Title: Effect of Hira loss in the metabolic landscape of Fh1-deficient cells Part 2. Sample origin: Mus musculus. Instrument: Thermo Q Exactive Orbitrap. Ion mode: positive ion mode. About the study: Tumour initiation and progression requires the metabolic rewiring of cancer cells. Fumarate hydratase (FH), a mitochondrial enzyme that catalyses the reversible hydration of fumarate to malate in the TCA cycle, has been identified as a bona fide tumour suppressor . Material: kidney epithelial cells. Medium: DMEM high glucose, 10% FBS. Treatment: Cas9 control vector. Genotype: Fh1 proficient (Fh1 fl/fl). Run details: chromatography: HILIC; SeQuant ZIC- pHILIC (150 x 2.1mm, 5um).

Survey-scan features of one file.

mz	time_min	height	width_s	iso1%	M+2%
83.060	0.62	2.1e6	14	-	-
83.060	0.77	2.0e6	14	-	-
790.565	1.15	3.5e6	10	51	23
762.530	1.15	3.3e6	6	39	-
788.544	1.15	2.3e6	7	49	-
814.560	1.15	1.8e6	7	41	-
838.559	1.15	1.4e6	7	59	-
812.544	1.15	1.4e6	6	55	-
87.399	1.17	1.6e6	7	-	-
674.463	1.20	5.9e6	12	45	-
750.543	1.20	3.8e6	16	55	-
84.285	1.20	3.0e6	5	-	-
796.583	1.20	1.9e6	14	64	-
725.532	1.20	1.7e6	15	-	-
81.393	1.20	1.7e6	5	-	-
680.481	1.20	1.5e6	10	52	-
184.074	1.20	1.4e6	19	-	-
741.480	1.20	1.3e6	7	60	-
774.544	1.20	1.3e6	9	74	-
784.585	1.22	3.6e7	14	48	-
810.600	1.22	2.4e7	14	51	-
782.570	1.22	2.4e7	15	49	-
756.554	1.22	2.1e7	15	48	-
794.605	1.22	1.5e7	14	51	-
834.601	1.22	9.5e6	15	50	-
780.554	1.22	8.3e6	14	47	-
836.615	1.22	6.4e6	14	47	-
754.538	1.22	4.3e6	16	49	-
690.543	1.22	3.4e6	16	-	-
818.604	1.22	3.1e6	15	60	-
748.527	1.22	3.0e6	16	60	-
752.558	1.22	2.9e6	16	57	-
536.166	1.22	2.1e6	9	-	-
822.636	1.22	2.0e6	14	44	-
766.537	1.22	2.0e6	14	53	-
776.556	1.22	1.7e6	14	49	-
778.538	1.22	1.7e6	14	63	-
740.559	1.22	1.5e6	16	55	-
740.523	1.22	1.3e6	13	62	-
537.167	1.22	1.3e6	10	-	-
760.585	1.24	1.4e8	15	46	12
732.554	1.24	1.3e8	16	43	14
758.570	1.24	1.2e8	15	46	-
391.285	1.24	9.8e7	15	26	4
786.601	1.24	9.6e7	15	48	28
808.585	1.24	2.4e7	14	54	-
746.606	1.24	2.2e7	15	45	14
718.575	1.24	2.2e7	16	44	12
744.590	1.24	1.7e7	15	44	-
812.616	1.24	1.4e7	15	47	-
806.570	1.24	1.3e7	14	53	-
768.590	1.24	1.3e7	14	52	-
746.569	1.24	1.1e7	16	50	16
770.605	1.24	1.1e7	15	46	-
772.585	1.24	8.4e6	14	47	-
792.589	1.24	8.3e6	15	52	-
796.620	1.24	7.5e6	15	48	-
744.554	1.24	7.4e6	15	45	-
772.621	1.24	7.3e6	14	45	22
832.586	1.24	6.4e6	13	55	-
716.559	1.24	6.1e6	16	47	-
814.631	1.24	5.6e6	15	51	15
766.574	1.24	5.6e6	14	52	-
742.575	1.24	4.8e6	16	49	-
774.599	1.24	4.3e6	15	44	13
728.523	1.24	4.2e6	15	46	-
768.553	1.24	3.9e6	17	44	-
84.509	1.24	3.9e6	15	-	-
81.394	1.24	3.7e6	14	-	-
820.618	1.24	3.7e6	14	58	-
84.285	1.24	3.4e6	6	-	-
838.630	1.24	3.2e6	13	39	-
770.568	1.24	3.2e6	15	43	-
702.508	1.24	3.2e6	15	45	-
804.555	1.24	3.0e6	11	34	-
798.598	1.24	2.5e6	14	52	-
716.523	1.24	2.3e6	14	45	-
87.400	1.24	2.3e6	11	-	-
692.559	1.24	2.2e6	15	38	-
81.393	1.24	2.1e6	9	-	-
84.507	1.24	2.1e6	14	-	-
726.543	1.24	1.9e6	12	42	-
778.574	1.24	1.6e6	14	41	-
800.615	1.24	1.6e6	15	52	23
742.538	1.24	1.6e6	15	40	-
84.620	1.24	1.5e6	15	-	-
754.574	1.24	1.4e6	17	53	-
87.398	1.24	1.4e6	17	-	-
81.506	1.24	1.3e6	15	-	-
84.397	1.24	1.3e6	15	-	-
840.646	1.24	1.3e6	13	42	-
730.539	1.26	4.5e7	16	46	-
704.523	1.26	2.5e7	18	45	-
706.539	1.26	1.4e7	16	40	12
149.024	1.26	1.2e7	18	9	-
718.539	1.26	5.8e6	16	43	-
724.528	1.26	3.1e6	17	-	-
190.050	1.26	2.8e6	16	-	-
84.283	1.26	2.1e6	9	-	-
720.552	1.26	2.0e6	16	34	-
703.575	1.28	1.7e7	18	42	11
701.559	1.28	5.2e6	15	40	-
279.159	1.28	4.4e6	20	17	-
678.507	1.28	3.5e6	15	39	-
691.547	1.30	1.6e6	16	-	-
408.369	1.32	5.5e6	18	28	-
675.544	1.32	1.8e6	16	41	-
369.352	1.32	1.6e6	9	26	-
650.396	1.34	1.4e6	9	50	-
311.186	1.36	3.3e6	7	20	-
328.212	1.36	1.8e6	9	-	-
606.371	1.36	1.4e6	14	65	-
414.285	1.38	9.7e7	14	24	4
341.196	1.38	3.3e7	15	20	3
397.259	1.38	3.2e7	15	23	4
285.133	1.38	1.2e7	15	15	-
267.123	1.38	8.8e6	15	16	-
323.185	1.38	3.3e6	15	22	-
391.342	1.38	3.3e6	15	-	-
434.384	1.38	2.8e6	19	44	-
395.243	1.38	1.7e6	13	32	-
359.164	1.38	1.5e6	10	-	-
219.174	1.38	1.5e6	16	-	-
310.223	1.38	1.4e6	10	-	-
436.400	1.38	1.3e6	20	37	-
293.196	1.40	2.2e6	10	-	-
259.169	1.40	2.0e6	14	-	-
255.159	1.40	1.3e6	6	-	-
235.154	1.42	4.9e6	8	14	-
524.372	1.42	4.4e6	15	30	6
309.227	1.42	3.3e6	8	15	-
101.060	1.42	3.0e6	10	-	-
604.354	1.42	1.9e6	11	34	-
326.254	1.42	1.4e6	10	-	-
252.181	1.42	1.4e6	9	-	-
183.078	1.42	1.3e6	9	-	-
207.159	1.45	6.5e6	9	10	9
522.356	1.45	6.5e6	14	28	-
163.075	1.45	5.8e6	10	12	-
239.128	1.45	4.5e6	10	14	-
376.176	1.45	2.3e6	10	27	-
560.328	1.45	2.0e6	10	28	-
224.186	1.45	1.5e6	9	-	-
648.381	1.45	1.4e6	11	42	-
329.153	1.45	1.4e6	16	26	-
249.170	1.45	1.3e6	8	-	-
251.185	1.47	2.9e7	8	12	1
496.340	1.47	9.2e6	13	33	6
494.324	1.47	3.5e6	13	28	-
358.223	1.47	3.3e6	15	21	-
192.138	1.47	2.7e6	10	-	-
516.302	1.47	1.8e6	9	28	-
431.095	1.47	1.3e6	14	35	-
482.361	1.47	1.3e6	13	30	-
315.174	1.47	1.3e6	23	28	-
476.307	1.49	1.4e6	11	-	-
179.128	1.51	2.9e6	6	-	-
191.128	1.51	2.3e6	6	-	-
388.254	1.51	1.7e6	7	-	-
237.170	1.51	1.7e6	6	-	-
343.295	1.51	1.6e6	6	24	-
472.275	1.51	1.5e6	9	21	-
468.308	1.51	1.3e6	10	-	-
432.280	1.51	1.3e6	9	-	-
193.143	1.53	1.9e7	5	8	-
210.170	1.53	4.3e6	5	-	-
117.091	1.53	2.0e6	9	-	-
223.154	1.53	1.9e6	5	-	-
344.228	1.53	1.7e6	6	-	-
190.090	1.55	5.9e6	5	8	-
239.149	1.55	5.5e6	4	-	-
239.139	1.55	5.3e6	6	14	-
300.201	1.55	2.3e6	5	-	-
209.138	1.55	2.2e6	5	-	-
165.112	1.55	2.2e6	4	-	-
256.175	1.55	2.1e6	4	-	-
146.117	1.55	2.0e6	6	-	-
256.131	1.55	1.5e6	4	-	-
136.112	1.55	1.3e6	15	-	-
176.074	1.57	2.0e7	5	-	-
195.123	1.57	1.1e7	5	-	-
185.097	1.59	1.6e7	8	9	-
110.065	1.59	1.3e7	8	5	-
144.065	1.59	4.4e6	6	-	-
246.170	1.59	2.8e6	6	14	-
123.096	1.59	2.8e6	8	-	-
171.113	1.61	1.7e7	23	9	-
190.107	1.63	5.7e6	20	9	-
369.351	1.63	4.7e6	18	30	5
151.096	1.63	2.4e6	15	-	-
160.043	1.63	1.3e6	9	-	-
273.091	1.65	3.3e6	18	22	-
220.118	1.68	3.2e7	10	10	1
300.289	1.68	2.3e6	25	20	-
242.100	1.68	1.7e6	10	12	-
232.154	1.70	1.7e7	10	11	1
146.027	1.70	6.3e6	10	5	4
298.097	1.72	8.9e6	11	12	5
194.084	1.72	6.7e6	29	-	-
104.071	1.72	6.5e6	29	5	-
114.091	1.72	2.4e6	25	10	-
212.095	1.74	9.8e7	30	7	5
134.081	1.74	4.1e6	10	6	-
196.064	1.74	1.9e6	9	6	-
198.087	1.74	1.6e6	10	7	-
102.128	1.80	1.4e6	178	-	-
234.077	1.84	4.7e6	36	9	5
146.165	1.84	1.9e6	18	9	-
218.138	1.86	4.7e6	10	10	-
185.128	1.95	1.7e6	46	12	-
170.081	2.03	2.7e6	6	-	-
123.055	2.16	4.9e6	35	8	-
170.081	2.22	5.1e6	16	-	-
124.087	2.60	2.9e7	10	7	-
302.305	2.62	1.7e6	8	21	-
522.355	2.62	1.3e6	9	30	-
239.139	2.64	1.4e7	6	12	-
134.081	2.64	7.8e6	5	5	11
176.074	2.64	7.4e6	4	7	-
496.340	2.64	3.9e6	6	27	-
202.180	2.64	1.8e6	5	-	-
494.324	2.64	1.4e6	6	22	-
298.097	2.66	7.5e7	5	12	4
123.055	2.66	4.3e7	5	7	-
185.097	2.66	1.8e7	5	10	1
162.058	2.66	1.4e7	5	-	-
110.065	2.66	1.3e7	5	-	-
406.202	2.66	1.3e7	9	27	3
118.086	2.66	1.2e7	5	5	-
326.378	2.66	8.4e6	6	24	-
144.066	2.66	6.7e6	5	6	-
229.155	2.66	5.6e6	6	-	-
355.063	2.66	5.4e6	4	22	-
493.153	2.66	4.0e6	4	-	-
228.123	2.66	3.3e6	5	14	-
136.062	2.66	3.0e6	5	-	-
83.060	2.66	2.9e6	97	-	-
148.043	2.66	2.8e6	4	-	-
189.123	2.66	2.3e6	4	-	-
176.038	2.66	2.2e6	4	-	-
167.093	2.66	1.4e6	4	-	-
146.027	2.68	1.8e7	5	6	5
196.064	2.68	8.0e6	5	6	-
246.170	2.68	7.1e6	5	12	-
332.331	2.68	2.8e6	7	25	-
160.043	2.68	2.7e6	5	-	-
271.074	2.70	1.4e6	5	-	-
170.081	2.72	2.1e8	6	8	1
152.071	2.72	1.7e7	6	9	-
134.060	2.72	2.8e6	6	8	-
150.112	2.72	1.5e6	9	-	-
304.300	2.76	3.0e6	24	24	-
166.086	2.81	2.1e6	9	-	-
232.154	2.83	4.6e7	9	13	1
171.113	2.83	6.0e6	18	-	-
130.050	2.85	1.9e6	9	6	-
104.071	2.95	3.6e6	30	-	-
220.118	3.00	7.7e7	10	9	1
242.100	3.00	7.5e6	10	9	1
202.107	3.00	1.3e6	10	10	-
198.087	3.21	5.4e6	11	10	-
136.062	3.29	2.4e7	10	5	-
210.134	3.31	4.2e6	13	9	-
218.139	3.38	1.6e7	13	11	1
114.066	3.46	8.7e7	11	4	-
227.125	3.46	4.6e6	9	8	-
325.154	3.46	3.1e6	13	10	5
141.066	3.52	1.4e6	10	7	-
114.055	3.55	1.4e6	11	6	-
171.113	3.57	9.3e6	41	-	-
149.060	3.59	1.6e6	5	-	-
118.065	3.61	2.9e6	6	-	-
131.049	3.63	3.4e6	6	8	-
83.060	3.63	2.9e6	25	-	-
166.086	3.65	4.3e8	11	10	-
120.081	3.65	1.7e8	11	0	-
121.084	3.65	1.5e7	11	3	-
103.054	3.65	1.3e7	11	9	-
234.077	3.65	9.1e6	23	7	5
207.113	3.65	4.1e6	13	12	-
190.086	3.65	2.6e6	11	12	-
144.081	3.65	2.5e6	13	11	-
107.049	3.65	2.0e6	11	8	-
167.083	3.65	1.8e6	11	-	-
404.218	3.65	1.7e6	16	22	6
250.051	3.65	1.5e6	23	-	-
132.102	3.67	3.1e6	10	-	-
149.060	3.67	2.8e6	10	11	-
118.086	3.95	2.8e6	9	-	-
133.105	3.95	1.4e6	8	-	-
104.071	3.99	4.5e6	60	-	-
148.097	3.99	1.3e6	13	7	-
86.096	4.03	6.6e6	6	-	-
118.086	4.03	4.1e6	5	-	-
130.050	4.09	2.8e6	14	-	-
112.051	4.09	1.8e6	14	5	-
173.128	4.12	2.7e6	6	-	-
83.060	4.12	2.4e6	5	-	-
171.113	4.16	9.5e6	10	-	-
133.105	4.22	2.1e7	16	3	-
132.102	4.24	3.0e8	16	0	-
86.096	4.24	3.6e7	10	6	-
173.128	4.24	4.7e6	13	9	-
83.060	4.24	3.1e6	23	-	-
171.113	4.26	9.7e6	20	-	-
241.079	4.28	2.3e6	14	-	-
219.097	4.30	4.2e6	20	-	-
132.106	4.30	1.5e6	16	-	-
204.123	4.32	2.9e7	19	9	1
130.050	4.34	5.7e6	19	6	-
119.090	4.37	3.7e6	6	-	-
162.076	4.39	1.3e7	9	6	1
104.071	4.45	3.9e6	26	-	-
118.081	4.47	1.3e6	5	4	-
86.096	4.51	2.3e7	8	8	-
118.086	4.56	2.3e8	11	-	-
132.098	4.60	1.9e6	14	7	7
118.086	4.62	2.5e8	6	6	-
86.096	4.62	4.0e7	6	6	-
171.113	4.62	1.3e7	109	8	-
189.087	4.62	3.2e6	24	10	-
132.097	4.62	2.1e6	19	7	7
235.165	4.62	2.0e6	11	12	-
132.107	4.62	1.8e6	14	-	-
79.021	4.62	1.3e6	56	-	-
83.060	4.66	2.9e6	20	-	-
370.233	4.66	2.0e6	52	-	-
86.096	4.68	3.4e7	9	-	-
119.090	4.75	4.2e6	8	-	-
133.105	4.83	5.0e6	6	-	-
83.060	4.87	2.5e6	4	-	-
148.043	4.87	1.6e6	18	-	-
83.060	4.89	2.5e6	10	-	-
150.058	4.91	1.6e8	18	0	5
133.032	4.91	4.8e7	18	5	4
151.061	4.91	9.0e6	18	2	4
104.053	4.93	1.1e7	16	4	5
83.060	4.93	2.7e6	24	-	-
102.055	4.96	2.1e6	18	5	-
150.052	4.96	1.3e6	15	-	-
445.165	5.00	3.3e6	66	20	8
104.071	5.12	3.3e6	16	-	-
188.071	5.27	2.8e7	19	12	1
416.185	5.27	2.1e6	20	19	5
205.097	5.29	3.9e7	19	12	1
159.092	5.29	2.1e6	14	-	-
83.060	5.59	2.3e6	32	-	-
104.071	5.67	4.9e6	44	-	-
83.060	5.67	2.5e6	6	-	-
126.136	5.78	2.9e6	6	-	-
261.144	5.78	2.5e6	47	-	-
194.084	5.84	5.6e6	179	-	-
170.092	5.84	2.4e6	8	-	-
118.086	5.88	5.9e7	8	-	-
126.136	5.88	1.3e7	6	-	-
72.081	5.88	8.7e6	9	-	-
119.090	5.97	6.2e6	16	-	-
356.218	5.97	2.0e6	28	20	-
126.136	6.01	3.8e7	8	-	-
72.081	6.03	1.2e7	6	5	-
159.113	6.03	1.4e6	14	-	-
130.086	6.03	1.4e6	13	8	-
118.086	6.05	1.1e8	10	-	-
170.092	6.05	1.2e7	9	-	-
72.081	6.09	1.2e7	10	5	-
104.071	6.09	3.4e6	20	-	-
83.060	6.09	3.1e6	43	-	-
126.136	6.12	4.5e7	14	6	1
80.131	6.16	7.5e6	21	-	-
170.092	6.18	1.8e7	16	8	1
244.094	6.24	2.4e6	33	8	-
173.092	6.24	1.6e6	34	10	-
124.087	6.26	1.6e6	35	-	-
116.071	6.41	2.8e8	8	-	-
83.060	6.45	2.8e6	8	-	-
117.074	6.49	2.2e7	11	-	-
70.065	6.51	6.6e6	10	-	-
116.067	6.53	6.3e6	18	-	-
116.066	6.53	4.4e6	19	-	-
157.097	6.53	2.7e6	26	10	-
116.063	6.53	1.8e6	16	-	-
116.083	6.53	1.8e6	18	-	-
83.060	6.55	2.9e6	6	8	-
116.076	6.60	1.6e6	29	-	-
83.060	6.62	3.2e6	8	-	-
116.071	6.64	4.9e8	15	0	-
117.074	6.64	2.8e7	13	7	1
70.065	6.64	6.8e6	8	7	-
79.021	6.64	1.3e6	30	-	-
327.158	6.66	4.7e6	41	14	-
116.065	6.68	2.2e6	16	-	-
102.128	6.68	1.3e6	41	-	-
116.036	6.68	1.3e6	8	-	-
116.058	6.70	1.3e6	21	-	-
116.084	6.72	1.4e6	18	-	-
83.060	6.79	2.9e6	24	-	-
104.071	6.83	1.9e6	8	-	-
104.071	7.02	3.4e6	23	-	-
79.021	7.02	1.3e6	16	-	-
146.081	7.02	1.3e6	21	6	-
